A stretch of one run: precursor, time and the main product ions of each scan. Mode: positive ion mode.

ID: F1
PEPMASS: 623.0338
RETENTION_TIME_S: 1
[289.943, 0.04],
[331.955, 0.05],
[351.960, 0.05],
[393.971, 0.13],
[413.977, 0.08],
[415.973, 0.09],
[455.988, 0.12],
[457.982, 0.04],
[475.994, 0.15],
[477.989, 0.31],
[540.006, 0.73],
[541.008, 0.10],
[558.017, 0.25],
[623.033, 1.00]

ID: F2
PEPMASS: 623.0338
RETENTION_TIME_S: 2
[289.943, 0.04],
[331.954, 0.07],
[351.961, 0.04],
[393.971, 0.13],
[395.969, 0.03],
[413.976, 0.09],
[415.972, 0.07],
[455.988, 0.12],
[475.993, 0.13],
[477.990, 0.26],
[540.006, 0.71],
[541.007, 0.09],
[558.016, 0.24],
[623.032, 1.00]

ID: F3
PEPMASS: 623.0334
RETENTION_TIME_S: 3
[331.952, 0.05],
[351.961, 0.04],
[393.971, 0.11],
[413.979, 0.07],
[415.970, 0.07],
[455.987, 0.11],
[475.993, 0.14],
[477.989, 0.27],
[540.006, 0.72],
[541.007, 0.10],
[558.017, 0.23],
[623.031, 1.00]

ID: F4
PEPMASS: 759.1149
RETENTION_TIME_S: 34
[121.065, 0.43],
[122.067, 0.05],
[138.091, 0.25],
[622.029, 1.00],
[623.033, 0.16],
[624.039, 0.02]

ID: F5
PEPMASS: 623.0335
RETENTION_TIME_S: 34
[331.956, 0.07],
[351.959, 0.05],
[393.971, 0.14],
[413.975, 0.07],
[415.973, 0.12],
[455.987, 0.15],
[475.993, 0.15],
[477.989, 0.27],
[478.988, 0.04],
[540.006, 0.80],
[541.008, 0.10],
[558.016, 0.27],
[623.031, 1.00]

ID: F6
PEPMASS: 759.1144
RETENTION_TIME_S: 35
[121.065, 0.39],
[122.069, 0.02],
[138.091, 0.19],
[139.094, 0.02],
[622.029, 1.00],
[623.030, 0.15],
[624.032, 0.02],
[677.962, 0.02],
[721.962, 0.02]

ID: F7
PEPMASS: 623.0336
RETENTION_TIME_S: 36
[331.953, 0.08],
[351.960, 0.05],
[393.970, 0.13],
[413.978, 0.08],
[415.971, 0.11],
[455.987, 0.12],
[457.982, 0.04],
[475.994, 0.13],
[477.989, 0.28],
[478.991, 0.03],
[540.006, 0.71],
[541.008, 0.08],
[558.017, 0.19],
[623.031, 1.00]

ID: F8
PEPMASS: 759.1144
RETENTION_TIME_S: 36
[121.065, 0.36],
[122.068, 0.03],
[138.092, 0.17],
[622.029, 1.00],
[623.025, 0.10],
[721.959, 0.03]

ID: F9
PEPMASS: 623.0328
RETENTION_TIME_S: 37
[289.943, 0.04],
[331.952, 0.05],
[393.970, 0.14],
[413.979, 0.09],
[415.973, 0.09],
[455.988, 0.11],
[457.986, 0.05],
[475.994, 0.14],
[477.989, 0.27],
[478.987, 0.04],
[540.006, 0.73],
[541.008, 0.09],
[558.017, 0.21],
[623.032, 1.00]

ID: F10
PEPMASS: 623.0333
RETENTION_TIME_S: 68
[331.955, 0.05],
[351.961, 0.04],
[393.970, 0.12],
[413.977, 0.07],
[415.974, 0.08],
[455.988, 0.12],
[457.983, 0.04],
[475.994, 0.15],
[477.988, 0.23],
[478.990, 0.05],
[540.006, 0.73],
[541.010, 0.09],
[558.015, 0.21],
[623.031, 1.00]

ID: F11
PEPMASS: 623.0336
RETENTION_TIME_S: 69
[331.954, 0.06],
[351.958, 0.06],
[393.972, 0.11],
[395.967, 0.04],
[413.976, 0.08],
[415.971, 0.08],
[455.988, 0.15],
[457.984, 0.05],
[475.993, 0.16],
[477.991, 0.27],
[540.005, 0.71],
[541.008, 0.08],
[558.016, 0.24],
[623.032, 1.00]

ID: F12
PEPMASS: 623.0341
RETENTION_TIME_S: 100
[289.940, 0.05],
[331.956, 0.07],
[351.959, 0.08],
[353.958, 0.04],
[393.971, 0.16],
[413.977, 0.09],
[415.973, 0.08],
[455.986, 0.12],
[475.993, 0.13],
[477.988, 0.31],
[540.006, 0.74],
[541.007, 0.10],
[558.016, 0.23],
[623.032, 1.00]

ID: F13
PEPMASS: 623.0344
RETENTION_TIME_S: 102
[331.952, 0.07],
[351.958, 0.05],
[393.970, 0.11],
[413.977, 0.09],
[415.972, 0.11],
[455.987, 0.11],
[457.986, 0.06],
[475.994, 0.17],
[477.989, 0.27],
[540.006, 0.92],
[541.009, 0.10],
[558.016, 0.29],
[623.032, 1.00]

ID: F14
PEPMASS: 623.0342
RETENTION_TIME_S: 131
[289.942, 0.10],
[331.953, 0.06],
[351.961, 0.05],
[393.969, 0.15],
[413.975, 0.08],
[415.973, 0.09],
[455.986, 0.14],
[475.995, 0.17],
[477.990, 0.29],
[478.987, 0.04],
[540.005, 0.82],
[541.009, 0.11],
[558.019, 0.24],
[623.033, 1.00]

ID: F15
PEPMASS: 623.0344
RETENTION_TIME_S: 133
[269.937, 0.04],
[331.954, 0.07],
[393.969, 0.13],
[413.976, 0.11],
[415.972, 0.09],
[455.987, 0.14],
[457.985, 0.05],
[475.994, 0.17],
[477.988, 0.27],
[478.988, 0.06],
[540.006, 0.75],
[541.011, 0.08],
[558.018, 0.25],
[623.032, 1.00]

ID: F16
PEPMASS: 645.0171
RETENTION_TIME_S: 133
[643.172, 0.30],
[643.252, 1.00],
[645.015, 0.99]

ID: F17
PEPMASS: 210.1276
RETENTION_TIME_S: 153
[56.967, 0.06],
[65.040, 0.04],
[84.080, 0.06],
[84.960, 1.00],
[90.905, 0.04],
[105.071, 0.05],
[107.050, 0.04],
[120.953, 0.05],
[122.950, 0.10],
[138.962, 0.04],
[140.959, 0.14],
[150.954, 0.05],
[158.968, 0.10],
[176.981, 0.17]

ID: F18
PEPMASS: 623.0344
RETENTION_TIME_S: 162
[289.942, 0.04],
[331.954, 0.06],
[351.963, 0.05],
[393.971, 0.13],
[413.975, 0.08],
[415.972, 0.08],
[455.987, 0.13],
[475.994, 0.14],
[477.990, 0.27],
[478.989, 0.04],
[540.006, 0.71],
[541.009, 0.11],
[558.019, 0.23],
[623.032, 1.00]

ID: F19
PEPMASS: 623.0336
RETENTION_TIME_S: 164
[269.934, 0.04],
[289.941, 0.04],
[331.953, 0.07],
[393.969, 0.14],
[413.975, 0.08],
[415.971, 0.10],
[455.986, 0.15],
[457.984, 0.05],
[475.994, 0.12],
[477.988, 0.25],
[540.005, 0.70],
[541.013, 0.07],
[558.017, 0.24],
[623.031, 1.00]

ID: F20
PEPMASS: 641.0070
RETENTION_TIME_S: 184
[487.585, 0.32],
[602.025, 1.00]

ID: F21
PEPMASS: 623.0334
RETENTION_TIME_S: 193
[289.943, 0.05],
[331.953, 0.08],
[351.959, 0.06],
[393.969, 0.14],
[413.977, 0.13],
[415.971, 0.11],
[455.988, 0.16],
[475.996, 0.13],
[477.989, 0.31],
[540.006, 0.88],
[541.009, 0.09],
[558.017, 0.26],
[559.026, 0.05],
[623.031, 1.00]

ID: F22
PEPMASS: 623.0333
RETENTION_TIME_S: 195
[289.946, 0.04],
[331.953, 0.07],
[351.961, 0.04],
[393.971, 0.13],
[413.976, 0.08],
[415.973, 0.09],
[455.987, 0.11],
[457.985, 0.05],
[475.995, 0.14],
[477.991, 0.32],
[540.006, 0.73],
[541.010, 0.08],
[558.015, 0.26],
[623.033, 1.00]

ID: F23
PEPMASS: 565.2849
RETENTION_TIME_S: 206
[86.097, 0.05],
[229.157, 0.03],
[242.159, 0.03],
[279.131, 0.04],
[405.061, 0.03],
[437.231, 0.04],
[565.281, 1.00]

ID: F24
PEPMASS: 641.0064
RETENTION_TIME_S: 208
[213.118, 1.00],
[263.137, 0.74],
[450.100, 0.72],
[544.513, 0.70],
[554.285, 0.70],
[584.464, 0.70],
[602.022, 0.88]

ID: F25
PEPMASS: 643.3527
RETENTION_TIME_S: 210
[107.049, 0.03],
[333.588, 0.03],
[602.031, 0.04],
[643.349, 1.00]

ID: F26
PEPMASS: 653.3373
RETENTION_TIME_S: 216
[120.080, 0.04],
[213.123, 0.05],
[446.906, 0.04],
[546.615, 0.04],
[622.030, 0.04],
[653.332, 1.00]

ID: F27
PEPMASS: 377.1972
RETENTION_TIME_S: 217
[131.001, 0.34],
[274.897, 0.13],
[289.997, 0.15],
[291.105, 0.14],
[374.185, 0.17],
[374.691, 0.30],
[375.205, 0.13],
[377.194, 1.00]

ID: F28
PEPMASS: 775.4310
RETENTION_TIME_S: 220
[157.086, 0.02],
[487.711, 0.01],
[622.033, 0.01],
[773.243, 0.01],
[775.429, 1.00]

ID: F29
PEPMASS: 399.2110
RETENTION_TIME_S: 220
[86.097, 0.10],
[115.958, 0.09],
[180.103, 0.05],
[181.100, 0.05],
[220.137, 0.05],
[236.130, 0.09],
[237.160, 0.14],
[245.185, 0.06],
[253.160, 0.09],
[396.209, 0.07],
[396.700, 0.09],
[397.238, 0.05],
[399.208, 1.00]

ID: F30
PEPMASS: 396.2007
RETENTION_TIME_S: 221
[115.961, 0.07],
[131.002, 0.09],
[151.112, 0.07],
[163.042, 0.11],
[166.085, 0.14],
[261.128, 0.12],
[286.136, 0.10],
[308.148, 0.11],
[349.188, 0.09],
[374.193, 0.11],
[376.694, 0.07],
[393.208, 0.15],
[396.203, 1.00]

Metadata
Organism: Homo sapiens
MS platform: maXis
Preparation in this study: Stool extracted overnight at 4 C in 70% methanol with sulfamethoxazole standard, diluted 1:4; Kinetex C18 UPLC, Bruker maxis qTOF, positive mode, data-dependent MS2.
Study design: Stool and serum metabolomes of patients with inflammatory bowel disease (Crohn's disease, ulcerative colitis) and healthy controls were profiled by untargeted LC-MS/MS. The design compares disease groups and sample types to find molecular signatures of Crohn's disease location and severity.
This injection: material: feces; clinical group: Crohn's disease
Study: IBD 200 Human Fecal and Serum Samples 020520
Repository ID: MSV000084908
